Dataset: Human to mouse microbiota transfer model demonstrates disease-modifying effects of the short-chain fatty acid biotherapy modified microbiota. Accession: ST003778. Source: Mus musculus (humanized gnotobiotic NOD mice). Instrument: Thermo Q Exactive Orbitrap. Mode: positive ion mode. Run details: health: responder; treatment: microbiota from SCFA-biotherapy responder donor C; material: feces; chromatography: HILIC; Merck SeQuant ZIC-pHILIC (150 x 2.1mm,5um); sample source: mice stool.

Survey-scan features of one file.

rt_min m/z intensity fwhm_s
3.24 598.5423 2.1e6 15
3.24 628.5156 2.0e6 19
3.24 796.5956 1.9e6 16
3.24 644.5660 1.7e6 17
3.24 570.5472 1.5e6 20
3.24 433.2863 1.2e6 36
3.24 582.5109 1.2e6 23
3.24 592.4476 1.1e6 15
3.24 668.5506 1.1e6 21
3.25 806.5701 1.6e6 23
3.25 556.5313 1.6e6 20
3.25 460.4156 1.1e6 24
3.25 618.5473 1.0e6 13
3.27 610.5459 3.4e6 18
3.27 447.3480 1.3e6 40
3.28 411.3630 3.8e6 18
3.28 415.3579 2.1e6 24
3.28 419.3529 1.5e6 17
3.28 425.3783 1.2e6 20
3.30 413.3786 4.3e6 21
3.30 782.5708 2.7e6 18
3.30 464.3795 1.6e6 16
3.30 602.5000 1.5e6 32
3.30 686.5987 1.2e6 6
3.30 878.5695 1.2e6 15
3.30 512.3368 1.1e6 31
3.30 585.4746 1.1e6 28
3.31 445.3687 3.8e6 33
3.31 430.3774 3.4e6 18
3.31 479.3741 2.3e6 31
3.31 431.3531 1.8e6 33
3.31 480.4064 1.7e6 16
3.31 464.4115 1.7e6 15
3.31 399.3632 1.6e6 15
3.31 450.3954 1.3e6 14
3.31 593.2777 1.3e6 46
3.31 414.3221 1.3e6 34
3.31 435.3479 1.3e6 40
3.33 427.3580 3.6e6 30
3.33 423.3288 2.5e6 22
3.33 404.2870 2.1e6 15
3.33 165.0913 1.8e6 27
3.33 710.5770 1.2e6 30
3.33 385.3476 1.2e6 52
3.33 467.3930 1.1e6 24
3.33 780.5522 1.1e6 24
3.34 497.3247 4.5e6 24
3.34 463.3793 3.5e6 22
3.34 496.3121 3.5e6 24
3.34 511.3029 3.2e6 26
3.34 738.6033 3.1e6 17
3.34 626.5000 1.3e6 27
3.34 391.3226 1.3e6 66
3.34 784.5870 1.2e6 30
3.34 226.1806 1.2e6 41
3.36 462.3616 1.5e6 29
3.36 452.3742 1.2e6 68
3.36 418.2975 1.2e6 24
3.36 383.3318 1.1e6 65
3.37 733.5773 2.9e6 27
3.37 573.4026 1.8e6 33
3.37 401.3425 1.7e6 21
3.37 443.3527 1.6e6 49
3.37 441.3381 1.6e6 54
3.37 732.5582 1.5e6 23
3.37 958.6470 1.4e6 31
3.37 398.3269 1.3e6 27
3.37 758.5693 1.2e6 24
3.37 413.3432 1.1e6 20
3.39 339.2896 4.2e6 20
3.39 466.3899 3.6e6 24
3.39 379.2851 2.8e6 24
3.39 346.2762 2.2e6 19
3.39 405.3010 2.0e6 35
3.39 364.2855 1.9e6 19
3.39 151.0761 1.5e6 22
3.39 328.2343 1.5e6 18
3.39 311.2381 1.5e6 30
3.39 425.2675 1.5e6 18
3.39 684.5530 1.4e6 15
3.39 481.2935 1.2e6 23
3.39 759.5717 1.1e6 18
3.40 396.3115 5.2e6 31
3.40 367.2843 2.7e6 20
3.40 246.2303 1.3e6 27
3.40 363.2729 1.1e6 27
3.42 493.2936 3.6e6 34
3.42 345.2432 1.3e6 50
3.42 365.2690 1.2e6 29
3.43 537.2870 4.9e6 38
3.43 946.5283 3.0e6 26
3.43 441.2626 1.8e6 24
3.43 792.5915 1.7e6 26
3.43 461.3638 1.6e6 34
3.43 427.3222 1.5e6 36
3.43 253.2530 1.4e6 31
3.43 574.4041 1.1e6 22
3.45 362.2698 4.9e6 20
3.45 264.2409 4.1e6 37
3.45 455.2782 3.5e6 24
3.45 380.1896 2.6e6 17
3.45 849.4744 2.6e6 26
3.45 471.2731 2.0e6 18
3.45 338.3425 1.9e6 16
3.45 436.3063 1.8e6 25
3.45 570.3394 1.5e6 17
3.45 441.3015 1.5e6 36
3.45 390.3219 1.4e6 74
3.45 375.2525 1.4e6 43
3.45 482.4066 1.2e6 26
3.45 438.3801 1.2e6 12
3.45 528.3313 1.1e6 20
3.45 664.4987 1.0e6 11
3.46 245.2270 5.1e6 35
3.46 598.3325 2.0e6 39
3.46 411.1950 2.0e6 16
3.46 298.2741 1.8e6 22
3.46 559.3866 1.5e6 20
3.46 397.3140 1.4e6 58
3.46 525.3095 1.2e6 24
3.46 397.2159 1.1e6 21
3.48 326.3064 4.3e6 72
3.48 329.2492 3.5e6 26
3.48 485.2883 1.7e6 21
3.48 487.1942 1.7e6 18
3.48 512.3045 1.3e6 33
3.48 439.3220 1.1e6 35
3.49 467.2774 4.2e6 22
3.49 265.2538 2.7e6 19
3.49 199.1700 2.2e6 61
3.49 303.2317 1.9e6 70
3.49 389.3090 1.6e6 58
3.51 219.1749 4.1e6 28
3.51 231.1385 3.7e6 13
3.51 696.3113 3.1e6 52
3.51 288.2539 3.0e6 19
3.51 378.2673 3.0e6 37
3.51 301.2168 2.1e6 23
3.51 344.2803 2.0e6 27
3.51 301.2745 1.8e6 21
3.51 380.1525 1.6e6 16
3.51 850.4785 1.2e6 42
3.51 417.3372 1.2e6 50
3.52 597.3297 4.8e6 33
3.52 394.1687 4.3e6 17
3.52 393.2860 3.8e6 58
3.52 489.2794 2.4e6 24
3.52 253.2167 2.4e6 15
3.52 319.2266 1.6e6 37
3.52 455.3158 1.2e6 27
3.54 271.2274 5.7e6 18
3.54 947.5312 1.8e6 37
3.54 343.2276 1.7e6 37
3.54 485.1784 1.5e6 14
3.54 546.3385 1.4e6 26
3.54 724.9527 1.2e6 34
3.54 812.5033 1.1e6 24
3.54 203.1434 1.1e6 12
3.55 312.2540 4.1e6 24
3.55 366.1740 1.6e6 18
3.55 409.3316 1.6e6 30
3.55 459.3478 1.5e6 48
3.55 552.2676 1.4e6 28
3.55 579.3182 1.3e6 26
3.55 259.2059 1.3e6 24
3.55 547.6817 1.2e6 24
3.55 349.2378 1.2e6 33
3.55 488.9795 1.2e6 33
3.55 161.1329 1.2e6 38
3.55 175.1487 1.1e6 37
3.57 702.4393 1.4e6 11
3.57 394.2606 1.3e6 19
3.58 328.2502 3.6e6 32
3.58 526.3160 2.2e6 22
3.58 636.9008 1.2e6 32
3.58 296.2585 1.1e6 30
3.60 367.2481 2.1e6 47
3.60 335.2586 1.6e6 53
3.61 378.1739 5.4e6 18
3.61 322.2746 2.0e6 36
3.61 503.1892 1.7e6 20
3.61 577.3680 1.1e6 24
3.63 545.3349 4.2e6 28
3.63 384.1845 3.4e6 15
3.63 325.2379 2.4e6 33
3.63 386.2908 1.9e6 37
3.63 352.2562 1.8e6 43
3.63 614.3095 1.2e6 42
3.63 255.2325 1.2e6 22
3.63 297.2073 1.2e6 14
3.63 411.3268 1.2e6 31
3.63 567.3194 1.1e6 20
3.63 267.1961 1.0e6 45
3.64 413.2110 4.4e6 21
3.64 369.2637 3.3e6 45
3.64 399.1974 3.0e6 19
3.64 636.3997 1.7e6 20
3.64 418.1666 1.5e6 16
3.64 402.2860 1.5e6 20
3.64 768.9772 1.2e6 13
3.66 658.4126 2.0e6 15
3.66 503.6552 1.7e6 9
3.66 459.6287 1.4e6 24
3.66 380.2823 1.4e6 25
3.66 524.2768 1.4e6 25
3.66 302.2333 1.2e6 19
3.66 555.3554 1.2e6 11
3.66 602.3103 1.1e6 36
3.66 173.1178 1.1e6 39
3.66 544.2875 1.1e6 10
3.66 249.1855 1.0e6 24
3.67 304.2489 5.5e6 67
3.67 388.3064 5.0e6 58
3.67 261.2218 3.8e6 29
3.67 337.2378 2.6e6 66
3.67 417.2968 2.2e6 19
3.67 474.3017 2.0e6 31
3.67 109.1015 1.8e6 50
3.67 680.4232 1.7e6 24
3.67 301.2936 1.4e6 54
3.67 259.1911 1.3e6 32
3.67 514.3601 1.3e6 18
3.69 547.3503 3.9e6 25
3.69 410.1642 2.5e6 17
3.69 466.2287 2.0e6 14
3.69 660.5047 1.6e6 25
3.69 724.4519 1.6e6 38
3.69 696.5443 1.2e6 62
3.69 456.3190 1.2e6 16
3.69 118.0654 1.1e6 74
3.69 510.2718 1.1e6 16
3.69 475.3425 1.1e6 49
3.69 574.4012 1.1e6 13
3.69 285.2067 1.1e6 38
3.70 488.2400 5.1e6 21
3.70 279.1589 4.1e6 76
3.70 415.2124 4.0e6 36
3.70 295.1918 2.5e6 16
3.70 555.2823 1.7e6 30
3.70 123.1171 1.7e6 26
3.70 382.1686 1.5e6 22
3.70 458.2291 1.4e6 22
3.70 159.0656 1.4e6 23
3.70 135.1172 1.1e6 46
3.72 236.1134 5.1e6 14
3.72 149.0237 3.0e6 38
3.72 543.2827 2.9e6 36
3.72 514.2912 2.1e6 42
3.72 768.4763 1.4e6 11
3.72 313.2013 1.2e6 14
3.72 361.2381 1.2e6 53
3.72 179.1436 1.1e6 47
3.73 277.1808 2.2e6 14
3.73 269.2119 2.1e6 38
3.73 460.2446 1.6e6 50
3.73 223.0971 1.5e6 24
3.73 533.0062 1.3e6 22
3.73 119.0859 1.1e6 57
3.73 280.2638 1.1e6 60
3.75 287.2224 2.6e6 52
3.75 177.0553 1.5e6 66
3.75 344.2430 1.3e6 13
3.75 518.6647 1.3e6 8
3.75 95.0859 1.2e6 61
3.75 280.1631 1.1e6 24
3.77 396.1480 4.2e6 17
3.77 371.2793 2.5e6 52
3.77 492.2987 1.7e6 23
3.77 551.3074 1.5e6 49
3.77 457.3331 1.4e6 38
3.77 571.3529 1.3e6 44
3.77 680.9267 1.3e6 36
3.77 409.3337 1.2e6 5
3.77 471.3112 1.2e6 28
3.77 527.2878 1.1e6 18
3.78 557.2972 3.9e6 37
3.78 431.3148 2.5e6 57
3.78 615.3399 2.0e6 16
3.78 746.4651 1.5e6 46
3.78 790.4908 1.2e6 17
3.80 702.4022 2.6e6 24
3.80 275.2010 2.3e6 67
3.80 501.3080 2.1e6 21
3.80 423.2749 1.7e6 40
3.80 406.2960 1.5e6 17
3.81 286.2746 1.5e6 53
3.81 509.2905 1.4e6 43
3.81 347.3162 1.2e6 31
3.81 870.5215 1.2e6 26
3.81 634.3550 1.1e6 23
3.83 570.3576 2.9e6 51
3.83 319.1909 2.4e6 16
3.83 314.3061 1.2e6 38
3.83 308.2227 1.1e6 18
3.84 541.2668 2.5e6 29
3.84 328.3217 2.0e6 55
3.84 518.3282 1.7e6 28
3.84 396.2752 1.7e6 39
3.84 404.3020 1.5e6 31
3.84 647.5101 1.4e6 44
3.84 476.2398 1.3e6 46
3.84 341.2113 1.3e6 76
3.86 550.3420 3.8e6 21
3.86 158.1544 2.7e6 25
3.86 445.2896 2.2e6 38
3.86 358.1322 1.3e6 34
3.86 444.2130 1.1e6 21
3.86 614.8875 1.1e6 21
3.87 633.3533 2.1e6 42
3.89 316.3214 2.4e6 59
3.89 703.4103 1.4e6 31
3.89 658.9145 1.3e6 28
3.90 569.3395 4.8e6 57
3.90 401.2679 2.5e6 55
3.90 321.2426 2.1e6 83
3.90 379.1700 1.6e6 26
3.90 406.2339 1.2e6 33
3.90 375.2169 1.2e6 5
3.90 746.9662 1.1e6 32
3.92 561.2923 2.6e6 31
3.92 414.1947 2.5e6 34
3.92 473.3271 1.5e6 64
3.92 428.2181 1.1e6 19
3.93 484.2685 2.8e6 22
3.93 517.3329 2.4e6 25
3.93 666.4591 2.1e6 54
3.93 614.3860 1.9e6 27
3.93 133.0862 1.6e6 16
3.93 592.3725 1.5e6 44
3.93 559.3130 1.4e6 48
3.93 740.4641 1.4e6 18
3.93 358.2700 1.2e6 22
3.93 255.1597 1.1e6 23
3.93 257.1754 1.1e6 23
3.95 542.3257 2.6e6 33
3.95 553.3394 1.7e6 34
3.95 479.2967 1.7e6 38
3.95 305.2499 1.6e6 77
3.95 309.2795 1.6e6 38
3.95 464.2410 1.3e6 49
3.95 268.2275 1.1e6 46
3.96 408.3118 4.7e6 39
3.96 462.2606 4.0e6 51
3.96 151.0969 3.4e6 23
3.96 587.3055 1.7e6 37
3.96 379.2481 1.5e6 40
3.96 378.2365 1.3e6 42
3.96 784.4902 1.3e6 29
3.96 402.2862 1.1e6 11
3.96 464.3128 1.1e6 31
3.98 228.1963 4.5e6 29
3.98 525.2724 2.6e6 32
3.98 544.3416 2.4e6 38
3.98 325.2742 2.3e6 57
3.98 702.4075 2.0e6 17
3.98 423.3625 1.7e6 59
3.99 478.2936 5.5e6 41
3.99 524.3715 5.0e6 52
3.99 380.1915 3.1e6 17
3.99 422.3258 3.1e6 15
3.99 363.1652 1.3e6 24
3.99 313.2745 1.1e6 53
3.99 289.2543 1.1e6 47
3.99 370.2606 1.1e6 51
4.01 533.2971 4.8e6 20
4.01 480.3092 4.6e6 47
4.01 234.1489 3.4e6 43
4.01 217.1076 1.6e6 48
4.01 528.3081 1.1e6 11
4.01 256.2641 1.0e6 63
4.02 363.1952 3.2e6 23
4.02 213.1491 2.0e6 31
4.02 696.4361 1.5e6 41
4.02 608.3873 1.4e6 25
4.02 358.3007 1.1e6 5
4.04 391.2863 3.2e6 49
4.04 163.1333 3.0e6 19
4.04 289.2379 1.8e6 14
4.04 155.1071 1.4e6 73
4.04 400.1795 1.3e6 38
4.05 412.1790 2.9e6 24
4.05 424.2818 1.8e6 55
4.05 259.1911 1.4e6 23
4.05 652.4130 1.3e6 42
4.07 264.1812 2.5e6 26
4.07 482.3241 1.5e6 35
4.07 165.1279 1.2e6 26
4.08 339.2534 3.4e6 77
4.08 398.1804 2.5e6 41
4.08 680.5204 2.0e6 79
4.08 429.2057 1.4e6 52
4.08 446.2297 1.3e6 49
4.10 523.3607 3.2e6 42
4.10 353.2333 1.9e6 50
4.10 872.5413 1.4e6 24
4.10 436.2451 1.4e6 42
4.11 344.2571 2.8e6 21
4.11 548.2995 1.1e6 23
4.13 412.2704 2.2e6 42
4.13 575.3087 1.7e6 36
